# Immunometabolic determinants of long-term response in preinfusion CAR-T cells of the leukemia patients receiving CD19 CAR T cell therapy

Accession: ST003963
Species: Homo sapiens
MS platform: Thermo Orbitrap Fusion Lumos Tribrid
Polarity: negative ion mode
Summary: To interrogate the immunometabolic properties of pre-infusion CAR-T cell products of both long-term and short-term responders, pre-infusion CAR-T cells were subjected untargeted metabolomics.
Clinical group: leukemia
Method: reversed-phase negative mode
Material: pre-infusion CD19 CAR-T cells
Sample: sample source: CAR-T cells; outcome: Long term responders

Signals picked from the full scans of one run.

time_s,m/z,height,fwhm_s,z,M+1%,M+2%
645,458.9901,2.2e5,9,-,-,-
645,550.9966,2.1e5,2,-,-,-
645,521.0061,2.1e5,5,-,-,-
645,478.9963,2.0e5,2,-,-,-
645,436.9870,2.0e5,2,-,-,-
645,615.0089,2.0e5,4,-,-,-
645,442.9958,1.9e5,2,-,-,-
645,553.0130,1.9e5,4,-,-,-
645,512.9993,1.8e5,4,-,-,-
645,511.0030,1.8e5,4,-,-,-
645,446.9900,1.8e5,2,-,-,-
645,398.9893,1.8e5,2,-,-,-
645,454.9957,1.8e5,3,-,-,-
645,619.0208,1.8e5,4,-,-,-
645,535.0221,1.8e5,5,-,-,-
645,422.9895,1.8e5,3,-,-,-
645,629.0252,1.8e5,17,-,-,-
645,457.0116,1.8e5,6,-,-,-
645,513.0188,1.8e5,6,-,-,-
645,583.0027,1.8e5,2,-,-,-
645,476.9994,1.8e5,2,-,-,-
645,611.0344,1.7e5,2,-,-,-
645,475.0023,1.7e5,6,-,-,-
645,661.0311,1.7e5,3,-,-,-
645,400.9866,1.7e5,2,-,-,-
645,376.9867,1.7e5,4,-,-,-
645,424.9866,1.7e5,2,-,-,-
645,402.9840,1.7e5,2,-,-,-
645,410.9893,1.7e5,2,-,-,-
645,543.0096,1.6e5,2,-,-,-
645,448.9869,1.6e5,2,-,-,-
645,518.9902,1.6e5,3,-,-,-
645,514.9965,1.6e5,2,-,-,-
645,585.0190,1.6e5,2,-,-,-
645,426.9838,1.6e5,2,-,-,-
645,516.9940,1.6e5,3,-,-,-
645,563.0163,1.6e5,3,-,-,-
645,366.9834,1.6e5,2,-,-,-
645,545.0060,1.6e5,3,-,-,-
645,487.0021,1.5e5,3,-,-,-
645,509.0059,1.5e5,3,-,-,-
645,571.0032,1.5e5,4,-,-,-
645,633.0369,1.5e5,3,-,-,-
645,603.0100,1.4e5,3,-,-,-
645,392.9805,1.4e5,2,-,-,-
645,470.9896,1.4e5,4,-,-,-
645,368.9799,1.4e5,2,-,-,-
645,575.0161,1.4e5,4,-,-,-
645,547.0030,1.3e5,2,-,-,-
645,484.9876,1.3e5,2,-,-,-
645,528.9936,1.3e5,2,-,-,-
645,482.9903,1.3e5,2,-,-,-
645,506.9901,1.3e5,2,-,-,-
645,378.9834,1.3e5,2,-,-,-
645,535.0022,1.3e5,2,-,-,-
645,529.0121,1.3e5,3,-,-,-
645,496.9877,1.3e5,3,-,-,-
645,545.0253,1.3e5,2,-,-,-
645,388.9866,1.2e5,2,-,-,-
645,538.9967,1.2e5,2,-,-,-
645,577.0121,1.2e5,2,-,-,-
645,502.9961,1.2e5,3,-,-,-
645,651.0276,1.2e5,40,-,-,-
645,595.0231,1.2e5,6,-,-,-
645,567.0288,1.2e5,6,-,-,-
645,414.9837,1.2e5,2,-,-,-
645,560.9995,1.2e5,2,-,-,-
645,526.9970,1.2e5,2,-,-,-
645,519.0088,1.2e5,3,-,-,-
645,416.9811,1.1e5,3,-,-,-
645,460.9871,1.1e5,2,-,-,-
645,404.9805,1.1e5,2,-,-,-
645,643.0414,1.1e5,17,-,-,-
645,452.9812,1.1e5,2,-,-,-
645,607.0229,1.1e5,3,-,-,-
645,486.9840,1.1e5,6,-,-,-
645,567.0085,1.1e5,5,-,-,-
645,693.0379,1.0e5,4,-,-,-
645,625.0130,1.0e5,3,-,-,-
645,711.0272,1.0e5,6,-,-,-
645,617.0259,1.0e5,3,-,-,-
645,675.0467,1.0e5,3,-,-,-
645,494.9905,9.9e4,2,-,-,-
645,390.9832,9.9e4,3,-,-,-
645,561.0188,9.9e4,4,-,-,-
645,539.0157,9.8e4,5,-,-,-
645,552.9929,9.6e4,4,-,-,-
645,559.0029,9.6e4,2,-,-,-
645,530.9904,9.5e4,2,-,-,-
645,438.9837,9.3e4,2,-,-,-
645,344.9811,9.3e4,3,-,-,-
645,394.9783,8.9e4,9,-,-,-
645,472.9866,8.8e4,3,-,-,-
645,281.0039,8.8e4,26,-,-,-
645,595.0020,8.7e4,2,-,-,-
645,557.0058,8.6e4,8,-,-,-
645,504.9933,8.6e4,3,-,-,-
645,282.9819,8.3e4,31,-,-,-
645,454.9777,8.1e4,17,-,-,-
645,476.9808,8.0e4,4,-,-,-
